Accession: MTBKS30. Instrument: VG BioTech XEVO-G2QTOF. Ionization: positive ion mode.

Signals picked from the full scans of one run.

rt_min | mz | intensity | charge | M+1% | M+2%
3.47 | 119.087 | 1.4e2 | - | - | -
3.48 | 107.085 | 5.1e1 | - | - | -
3.49 | 149.096 | 1.7e2 | - | - | -
3.54 | 140.107 | 2.0e2 | - | - | -
3.86 | 648.211 | 1.5e4 | 1 | 48 | 22
3.86 | 630.200 | 6.6e3 | 1 | 48 | 19
3.86 | 509.180 | 2.9e3 | 1 | 49 | 11
3.86 | 122.026 | 4.9e2 | - | - | -
3.87 | 492.167 | 4.0e2 | - | - | -
3.87 | 652.231 | 8.1e1 | - | - | -
3.88 | 651.208 | 4.9e2 | - | - | -
3.88 | 171.078 | 2.1e2 | - | - | -
3.89 | 585.222 | 5.5e1 | - | - | -
4.20 | 177.055 | 1.3e3 | - | - | -
4.45 | 510.167 | 1.2e2 | - | - | -
4.51 | 509.184 | 4.0e2 | - | - | -
4.54 | 648.212 | 2.1e3 | - | - | -
4.65 | 650.231 | 4.2e2 | 1 | 38 | -
4.65 | 511.201 | 3.2e2 | - | - | -
4.66 | 509.182 | 1.0e3 | - | - | -
4.66 | 493.186 | 1.0e2 | - | - | -
4.78 | 649.216 | 4.9e3 | 1 | 44 | -
4.78 | 122.027 | 7.7e2 | - | - | -
4.78 | 510.183 | 7.4e2 | 1 | 25 | -
4.78 | 463.165 | 1.2e2 | - | - | -
4.78 | 451.144 | 4.3e1 | - | - | -
4.80 | 465.169 | 3.7e1 | - | - | -
4.82 | 509.185 | 2.2e3 | - | - | -
4.83 | 509.182 | 2.4e3 | - | - | -
4.84 | 630.212 | 8.7e1 | - | - | -
4.87 | 122.027 | 1.7e3 | - | - | -
4.87 | 527.188 | 1.4e3 | - | - | -
4.87 | 491.170 | 3.4e2 | 1 | 35 | -
4.88 | 649.213 | 4.8e3 | 1 | 29 | -
4.88 | 631.223 | 3.1e2 | - | - | -
5.04 | 509.185 | 6.2e2 | - | - | -
5.04 | 527.190 | 5.1e2 | 1 | 35 | -
5.15 | 509.181 | 8.2e2 | 1 | 35 | -
5.19 | 483.182 | 6.5e1 | - | - | -
5.26 | 494.185 | 1.9e2 | - | - | -
5.26 | 475.166 | 1.1e2 | - | - | -
5.27 | 591.154 | 1.1e3 | - | - | -
5.27 | 493.188 | 3.5e2 | - | - | -
5.27 | 465.189 | 1.4e2 | - | - | -
5.28 | 475.186 | 1.1e2 | - | - | -
5.28 | 159.081 | 5.1e1 | - | - | -
5.31 | 512.191 | 2.2e2 | - | - | -
5.41 | 625.158 | 5.0e2 | - | - | -
5.41 | 509.177 | 2.0e2 | - | - | -
5.41 | 608.154 | 5.4e1 | - | - | -
5.43 | 499.193 | 3.0e2 | - | - | -
5.43 | 626.175 | 9.7e1 | - | - | -
5.43 | 510.169 | 5.7e1 | - | - | -
5.45 | 481.192 | 8.5e1 | - | - | -
5.45 | 626.149 | 7.3e1 | - | - | -
5.47 | 491.177 | 7.3e1 | - | - | -
5.51 | 510.193 | 8.8e1 | - | - | -
5.52 | 429.143 | 4.5e1 | - | - | -
5.68 | 491.168 | 2.2e2 | - | - | -
5.68 | 509.190 | 6.1e2 | - | - | -
5.68 | 527.196 | 4.5e2 | - | - | -
5.70 | 509.180 | 8.4e2 | - | - | -
5.70 | 492.179 | 1.3e2 | - | - | -
5.70 | 464.178 | 1.0e2 | - | - | -
5.78 | 483.201 | 1.6e3 | - | - | -
5.78 | 465.194 | 1.8e2 | - | - | -
5.82 | 484.204 | 8.0e2 | - | - | -
5.82 | 466.209 | 4.6e1 | - | - | -
6.59 | 171.081 | 8.1e1 | - | - | -
6.60 | 449.182 | 3.9e1 | - | - | -
6.61 | 493.187 | 9.5e2 | 1 | 26 | -
6.61 | 187.079 | 1.4e2 | - | - | -
6.61 | 449.199 | 5.9e1 | - | - | -
6.64 | 475.174 | 1.2e2 | - | - | -
7.69 | 494.182 | 8.7e1 | - | - | -
7.69 | 1021.404 | 4.3e2 | - | - | -
7.70 | 511.196 | 2.4e3 | - | - | -
7.70 | 1021.379 | 7.7e2 | 1 | 74 | -
7.71 | 475.175 | 7.5e1 | - | - | -
7.72 | 1024.389 | 4.3e1 | - | - | -
10.93 | 283.263 | 7.1e1 | - | - | -
11.31 | 224.161 | 2.1e2 | - | - | -
11.31 | 124.112 | 1.3e2 | - | - | -
11.58 | 124.111 | 6.7e1 | - | - | -
11.87 | 814.471 | 2.0e2 | - | - | -
11.88 | 814.495 | 5.6e2 | - | - | -
12.25 | 141.961 | 3.0e1 | - | - | -
12.46 | 124.115 | 5.0e1 | - | - | -
12.46 | 97.966 | 2.6e1 | - | - | -
12.46 | 224.171 | 6.5e1 | - | - | -
13.30 | 97.968 | 1.0e2 | - | - | -
13.30 | 96.960 | 2.4e1 | - | - | -
13.44 | 141.958 | 1.1e2 | - | - | -
13.58 | 97.972 | 6.9e1 | - | - | -
13.60 | 97.967 | 1.2e2 | - | - | -
13.61 | 141.955 | 1.2e2 | - | - | -
13.67 | 141.958 | 1.2e2 | - | - | -
13.70 | 97.969 | 1.7e2 | - | - | -
13.75 | 141.957 | 9.7e1 | - | - | -
13.76 | 141.962 | 1.0e2 | - | - | -
